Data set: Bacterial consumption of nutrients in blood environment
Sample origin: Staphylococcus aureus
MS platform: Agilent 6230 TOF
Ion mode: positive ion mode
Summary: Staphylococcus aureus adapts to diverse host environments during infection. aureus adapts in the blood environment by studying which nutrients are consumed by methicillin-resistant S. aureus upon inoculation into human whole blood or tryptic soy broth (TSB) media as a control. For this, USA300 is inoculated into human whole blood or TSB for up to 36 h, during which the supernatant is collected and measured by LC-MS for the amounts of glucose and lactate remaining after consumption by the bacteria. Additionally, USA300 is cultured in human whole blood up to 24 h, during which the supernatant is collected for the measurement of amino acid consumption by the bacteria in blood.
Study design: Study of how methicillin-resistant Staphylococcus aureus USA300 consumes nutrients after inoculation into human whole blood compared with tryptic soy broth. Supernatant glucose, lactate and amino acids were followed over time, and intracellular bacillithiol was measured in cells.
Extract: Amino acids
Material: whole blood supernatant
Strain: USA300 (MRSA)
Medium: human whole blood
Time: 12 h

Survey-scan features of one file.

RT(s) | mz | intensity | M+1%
559 | 534.784 | 8.0e3 | -
559 | 55.026 | 7.2e3 | -
559 | 438.379 | 7.2e3 | -
559 | 292.845 | 6.9e3 | -
559 | 374.808 | 6.9e3 | -
560 | 472.332 | 1.5e4 | -
560 | 112.900 | 1.1e4 | -
560 | 442.805 | 1.1e4 | -
560 | 397.247 | 8.7e3 | -
560 | 321.146 | 8.4e3 | -
561 | 503.342 | 1.5e4 | -
562 | 139.031 | 3.8e4 | -
562 | 118.089 | 3.8e4 | -
562 | 415.042 | 3.1e4 | -
562 | 371.252 | 2.7e4 | 27
562 | 194.116 | 2.4e4 | -
562 | 294.206 | 2.4e4 | -
562 | 417.040 | 2.2e4 | 22
562 | 186.219 | 2.1e4 | 19
562 | 179.092 | 1.9e4 | -
562 | 233.077 | 1.7e4 | -
562 | 157.044 | 1.6e4 | -
562 | 426.822 | 1.5e4 | -
562 | 394.352 | 1.4e4 | -
562 | 262.179 | 1.2e4 | -
562 | 338.341 | 1.1e4 | -
562 | 163.948 | 1.1e4 | -
562 | 278.210 | 1.0e4 | -
562 | 448.254 | 9.8e3 | -
562 | 416.281 | 9.7e3 | -
562 | 276.871 | 9.2e3 | -
562 | 453.211 | 7.7e3 | -
562 | 472.110 | 7.3e3 | -
563 | 415.289 | 3.7e4 | -
563 | 206.895 | 3.7e4 | -
563 | 241.164 | 2.4e4 | -
563 | 275.088 | 1.1e4 | -
563 | 365.174 | 8.6e3 | -
563 | 88.114 | 8.3e3 | -
563 | 594.751 | 8.0e3 | -
563 | 489.321 | 7.8e3 | -
564 | 127.021 | 1.4e4 | -
565 | 200.066 | 3.7e4 | -
565 | 415.278 | 3.7e4 | -
565 | 88.072 | 3.0e4 | -
565 | 140.070 | 2.9e4 | -
565 | 241.153 | 2.4e4 | -
565 | 156.044 | 2.4e4 | -
565 | 516.244 | 1.7e4 | -
565 | 256.168 | 1.6e4 | -
565 | 447.140 | 1.5e4 | -
565 | 82.986 | 1.4e4 | -
565 | 83.056 | 1.1e4 | -
565 | 155.122 | 1.1e4 | -
565 | 181.105 | 8.4e3 | -
565 | 124.012 | 7.6e3 | -
565 | 149.972 | 7.2e3 | -
565 | 505.184 | 7.0e3 | -
566 | 277.116 | 1.4e4 | -
566 | 416.291 | 1.2e4 | -
566 | 380.348 | 7.0e3 | -
567 | 200.078 | 3.6e4 | -
567 | 485.272 | 1.1e4 | -
567 | 430.258 | 1.0e4 | -
567 | 369.253 | 7.1e3 | -
567 | 458.391 | 7.1e3 | -
569 | 123.018 | 3.4e4 | -
569 | 422.310 | 1.6e4 | -
569 | 182.146 | 9.1e3 | -
569 | 231.112 | 8.4e3 | -
569 | 460.315 | 7.3e3 | -
570 | 497.262 | 1.1e4 | 41
570 | 401.277 | 1.0e4 | -
570 | 357.249 | 9.2e3 | -
570 | 124.020 | 7.6e3 | -
571 | 591.394 | 1.0e4 | -
571 | 298.140 | 8.4e3 | -
571 | 169.096 | 7.2e3 | -
573 | 131.123 | 3.1e4 | -
573 | 257.112 | 2.3e4 | -
573 | 233.089 | 1.7e4 | -
573 | 401.131 | 1.4e4 | -
575 | 269.108 | 1.3e4 | -
575 | 236.135 | 9.6e3 | -
576 | 445.303 | 7.9e3 | -
576 | 409.202 | 7.1e3 | -
576 | 327.136 | 6.8e3 | -
577 | 311.136 | 1.1e4 | -
577 | 295.219 | 1.0e4 | -
577 | 365.175 | 8.5e3 | -
579 | 405.118 | 1.5e4 | -
579 | 490.229 | 7.2e3 | -
579 | 369.247 | 6.9e3 | -
580 | 505.191 | 9.5e3 | -
580 | 266.164 | 8.4e3 | -
580 | 424.364 | 6.8e3 | -
581 | 139.031 | 3.8e4 | -
581 | 123.010 | 3.3e4 | -
581 | 160.130 | 3.0e4 | 14
581 | 90.087 | 1.7e4 | -
581 | 422.303 | 1.6e4 | 35
581 | 112.891 | 1.3e4 | -
581 | 271.179 | 1.2e4 | -
581 | 358.834 | 1.2e4 | -
581 | 328.284 | 1.2e4 | -
581 | 547.361 | 1.1e4 | -
581 | 298.129 | 8.5e3 | -
581 | 555.370 | 8.3e3 | -
581 | 578.771 | 8.2e3 | -
581 | 391.079 | 7.8e3 | -
581 | 505.184 | 7.2e3 | -
581 | 124.012 | 7.2e3 | -
581 | 149.972 | 7.0e3 | -
584 | 368.240 | 2.9e4 | -
584 | 194.116 | 2.4e4 | -
584 | 459.310 | 1.7e4 | -
584 | 150.124 | 1.6e4 | -
584 | 87.051 | 1.5e4 | -
584 | 116.112 | 1.4e4 | -
584 | 503.335 | 1.4e4 | -
584 | 158.150 | 1.1e4 | -
584 | 591.388 | 9.9e3 | -
584 | 401.268 | 8.3e3 | -
584 | 385.283 | 7.3e3 | -
584 | 96.918 | 6.9e3 | -
585 | 409.195 | 7.4e3 | -
586 | 146.118 | 2.8e4 | -
586 | 679.443 | 7.0e3 | -
586 | 585.279 | 6.8e3 | -
587 | 174.935 | 1.9e4 | -
587 | 188.199 | 1.6e4 | -
587 | 173.072 | 1.3e4 | -
587 | 242.924 | 1.2e4 | -
587 | 146.977 | 1.2e4 | -
587 | 269.100 | 1.0e4 | -
587 | 99.087 | 1.0e4 | -
587 | 350.325 | 9.5e3 | -
587 | 365.164 | 7.2e3 | -
587 | 478.835 | 7.0e3 | -
589 | 636.427 | 7.2e3 | -
590 | 353.222 | 3.5e4 | -
590 | 400.124 | 2.7e4 | -
590 | 144.979 | 2.7e4 | -
590 | 294.206 | 2.5e4 | -
590 | 489.210 | 1.7e4 | -
590 | 120.103 | 1.4e4 | -
590 | 326.886 | 1.1e4 | -
590 | 438.378 | 9.0e3 | -
590 | 267.110 | 8.6e3 | -
590 | 453.211 | 7.3e3 | -
590 | 409.186 | 7.3e3 | -
591 | 429.305 | 9.8e3 | -
592 | 226.165 | 1.5e4 | -
592 | 267.119 | 9.1e3 | -
593 | 484.255 | 2.5e4 | -
593 | 186.219 | 2.3e4 | -
593 | 152.065 | 1.9e4 | -
593 | 394.352 | 1.6e4 | -
593 | 89.058 | 1.6e4 | -
593 | 399.306 | 1.4e4 | 33
593 | 108.076 | 1.4e4 | -
593 | 181.103 | 1.3e4 | -
593 | 226.154 | 1.3e4 | -
594 | 137.077 | 9.9e3 | -
594 | 111.051 | 9.6e3 | -
595 | 355.289 | 7.0e3 | -
597 | 61.043 | 9.1e3 | -
597 | 92.076 | 9.0e3 | -
597 | 230.172 | 8.2e3 | -
597 | 508.258 | 7.2e3 | -
598 | 300.976 | 1.5e4 | -
598 | 338.933 | 8.1e3 | -
599 | 129.108 | 1.4e4 | -
599 | 263.023 | 9.6e3 | -
599 | 316.950 | 8.3e3 | -
599 | 322.959 | 7.4e3 | -
600 | 278.995 | 1.1e4 | -
602 | 116.123 | 1.7e4 | -
602 | 169.093 | 1.0e4 | -
604 | 164.996 | 2.7e4 | -
604 | 258.905 | 1.7e4 | -
606 | 133.137 | 1.5e4 | -
607 | 258.151 | 2.3e4 | -
607 | 207.211 | 1.9e4 | -
608 | 435.205 | 1.3e4 | -
608 | 295.217 | 9.1e3 | -
609 | 61.049 | 1.1e4 | -
610 | 96.924 | 7.2e3 | -
611 | 580.318 | 8.9e3 | -
611 | 84.914 | 8.3e3 | -
611 | 507.224 | 7.2e3 | -
612 | 108.085 | 1.7e4 | -
612 | 158.160 | 9.2e3 | -
614 | 429.322 | 9.3e3 | -
617 | 106.082 | 3.8e4 | -
618 | 107.114 | 1.1e4 | -
619 | 380.343 | 8.1e3 | -
619 | 355.279 | 7.7e3 | -
620 | 321.202 | 9.0e3 | -
621 | 294.216 | 2.7e4 | -
621 | 485.270 | 8.2e3 | -
621 | 107.051 | 7.1e3 | -
621 | 112.900 | 7.0e3 | -
622 | 263.019 | 1.8e4 | -
622 | 322.957 | 1.2e4 | -
622 | 526.435 | 6.9e3 | -
623 | 300.974 | 1.8e4 | -
623 | 278.994 | 1.3e4 | -
623 | 285.000 | 1.3e4 | -
623 | 243.188 | 7.7e3 | -
623 | 295.213 | 7.7e3 | -
623 | 322.199 | 7.3e3 | -
624 | 263.022 | 2.0e4 | -
624 | 300.977 | 1.8e4 | -
624 | 188.208 | 1.7e4 | -
624 | 262.188 | 1.4e4 | -
624 | 285.004 | 1.1e4 | -
624 | 487.363 | 8.1e3 | -
624 | 321.206 | 7.7e3 | -
624 | 378.203 | 7.5e3 | -
625 | 61.043 | 1.1e4 | -
625 | 209.107 | 6.7e3 | -
626 | 444.342 | 6.9e3 | -
627 | 78.095 | 2.1e4 | -
628 | 429.318 | 1.0e4 | 32
629 | 255.053 | 2.9e4 | -
629 | 482.409 | 8.8e3 | -
630 | 140.036 | 3.0e4 | -
630 | 178.133 | 2.4e4 | -
630 | 350.335 | 9.5e3 | -
634 | 430.254 | 9.1e3 | -
635 | 355.287 | 8.1e3 | -
636 | 310.922 | 9.2e3 | -
639 | 298.135 | 3.1e4 | -
639 | 214.058 | 1.4e4 | -
639 | 315.152 | 1.4e4 | 25
639 | 427.102 | 1.2e4 | -
640 | 462.868 | 7.1e3 | -
643 | 277.142 | 1.5e4 | -
643 | 269.108 | 1.4e4 | -
643 | 299.136 | 7.2e3 | -
643 | 225.099 | 6.8e3 | -
644 | 111.049 | 1.4e4 | -
644 | 165.109 | 1.1e4 | -
644 | 304.088 | 9.3e3 | -
644 | 172.193 | 7.4e3 | -
644 | 293.177 | 7.3e3 | -
645 | 459.319 | 8.3e3 | -
646 | 88.111 | 2.5e4 | -
646 | 233.085 | 7.8e3 | -
647 | 155.129 | 9.7e3 | -
647 | 429.313 | 9.1e3 | -
647 | 224.087 | 8.6e3 | -
647 | 135.118 | 7.7e3 | -
648 | 422.308 | 1.1e4 | -
648 | 430.256 | 9.5e3 | -
648 | 378.200 | 8.6e3 | -
648 | 305.167 | 8.1e3 | -
648 | 229.137 | 7.1e3 | -
649 | 596.402 | 1.4e4 | 61
649 | 157.052 | 1.2e4 | -
649 | 405.117 | 9.8e3 | -
649 | 604.391 | 6.8e3 | 72
650 | 189.057 | 3.9e4 | -
650 | 178.129 | 3.5e4 | -
650 | 148.133 | 1.1e4 | -
650 | 266.165 | 9.1e3 | -
650 | 311.138 | 8.7e3 | -
650 | 497.257 | 6.7e3 | -
651 | 365.174 | 7.4e3 | -
651 | 185.071 | 7.4e3 | -
651 | 273.174 | 6.9e3 | -
652 | 137.078 | 1.3e4 | -
652 | 109.083 | 1.1e4 | -
652 | 182.132 | 9.5e3 | -
652 | 158.160 | 9.1e3 | -
652 | 355.286 | 8.3e3 | -
652 | 137.111 | 8.1e3 | -
652 | 482.413 | 6.9e3 | -
653 | 131.117 | 2.3e4 | -
653 | 137.074 | 1.3e4 | -
653 | 166.100 | 8.8e3 | -
653 | 230.166 | 6.9e3 | -
654 | 429.323 | 7.9e3 | -
655 | 85.086 | 9.4e3 | -
655 | 290.073 | 9.3e3 | -
656 | 277.145 | 1.9e4 | -
658 | 147.104 | 3.4e4 | -
658 | 61.045 | 1.6e4 | -
658 | 55.034 | 1.3e4 | -
659 | 144.985 | 3.4e4 | -
659 | 166.096 | 8.5e3 | -
660 | 182.127 | 8.8e3 | -
660 | 136.121 | 7.8e3 | -
661 | 582.330 | 1.7e4 | -
661 | 304.089 | 8.5e3 | -
663 | 146.984 | 1.6e4 | -
663 | 130.093 | 8.4e3 | -
663 | 304.086 | 8.3e3 | -
665 | 258.115 | 3.2e4 | -
665 | 280.099 | 2.3e4 | -
665 | 296.072 | 9.7e3 | -
666 | 259.097 | 1.1e4 | -
666 | 446.893 | 6.9e3 | -
667 | 321.204 | 3.9e4 | -
667 | 322.201 | 1.0e4 | -
670 | 61.083 | 8.8e3 | -
671 | 121.120 | 4.0e4 | -
672 | 582.331 | 2.0e4 | 36
672 | 378.906 | 9.9e3 | -
672 | 293.180 | 6.8e3 | -
673 | 298.058 | 1.4e4 | -
674 | 310.918 | 1.3e4 | -
676 | 169.090 | 1.8e4 | -
676 | 153.111 | 7.5e3 | -
677 | 271.185 | 3.0e4 | -
677 | 164.998 | 2.4e4 | -
677 | 70.068 | 7.7e3 | -
678 | 111.052 | 1.9e4 | -
679 | 258.116 | 3.5e4 | -
679 | 247.171 | 1.8e4 | -
679 | 348.088 | 8.5e3 | -
679 | 153.106 | 8.2e3 | -
679 | 631.283 | 7.1e3 | -
679 | 364.059 | 6.7e3 | -
680 | 169.090 | 2.1e4 | -
680 | 226.959 | 1.5e4 | -
680 | 95.067 | 1.5e4 | -
680 | 114.096 | 1.2e4 | -
680 | 242.079 | 1.2e4 | -
680 | 268.152 | 9.1e3 | -
680 | 62.063 | 6.7e3 | -
681 | 182.139 | 2.4e4 | -
681 | 157.049 | 1.1e4 | -
681 | 293.172 | 1.0e4 | -
681 | 170.129 | 7.7e3 | -
681 | 283.115 | 7.6e3 | -
681 | 196.100 | 7.5e3 | -
681 | 183.113 | 7.1e3 | -
682 | 189.056 | 3.1e4 | -
682 | 272.190 | 7.3e3 | -
682 | 241.092 | 7.2e3 | -
683 | 160.139 | 2.9e4 | -
683 | 61.031 | 2.6e4 | -
683 | 69.048 | 2.6e4 | -
683 | 143.151 | 1.5e4 | -
683 | 135.109 | 1.2e4 | -
683 | 193.107 | 7.8e3 | -
684 | 158.967 | 2.2e4 | -
684 | 156.052 | 2.0e4 | -
684 | 226.957 | 1.5e4 | -
684 | 199.996 | 1.4e4 | -
685 | 293.166 | 9.4e3 | -
685 | 137.110 | 8.2e3 | -
686 | 116.074 | 1.2e4 | -
686 | 200.123 | 8.1e3 | -
686 | 309.140 | 7.5e3 | -
687 | 265.180 | 1.8e4 | -
687 | 294.945 | 8.6e3 | -
688 | 109.078 | 1.9e4 | -
688 | 166.101 | 1.3e4 | -
688 | 243.136 | 1.1e4 | -
688 | 185.072 | 8.5e3 | -
688 | 277.159 | 8.2e3 | -
688 | 362.933 | 6.7e3 | -
689 | 193.103 | 9.0e3 | -
689 | 248.164 | 7.2e3 | -
689 | 276.163 | 7.0e3 | -
689 | 232.902 | 6.9e3 | -
690 | 135.111 | 1.1e4 | -
690 | 86.061 | 9.2e3 | -
691 | 61.056 | 2.0e4 | -
691 | 136.118 | 9.6e3 | -
691 | 273.167 | 9.0e3 | -
691 | 153.101 | 7.2e3 | -
692 | 168.093 | 1.1e4 | -
692 | 143.070 | 7.8e3 | -
693 | 337.178 | 1.6e4 | -
693 | 251.119 | 1.1e4 | -
693 | 252.171 | 1.1e4 | -
693 | 327.134 | 1.0e4 | -
693 | 86.097 | 8.5e3 | -
693 | 268.149 | 8.2e3 | -
694 | 143.003 | 7.8e3 | -
694 | 585.275 | 7.3e3 | -
695 | 188.204 | 2.1e4 | -
695 | 259.143 | 1.7e4 | -
695 | 160.088 | 8.0e3 | -
695 | 258.039 | 7.8e3 | -
695 | 285.115 | 7.1e3 | -
695 | 280.175 | 6.9e3 | -
696 | 178.126 | 4.0e4 | -
696 | 131.575 | 1.1e4 | -
696 | 267.124 | 8.7e3 | -
696 | 283.110 | 7.7e3 | -
696 | 57.072 | 6.7e3 | -
696 | 194.036 | 6.7e3 | -
697 | 207.066 | 1.9e4 | -
697 | 215.129 | 1.3e4 | -
698 | 155.128 | 1.8e4 | -
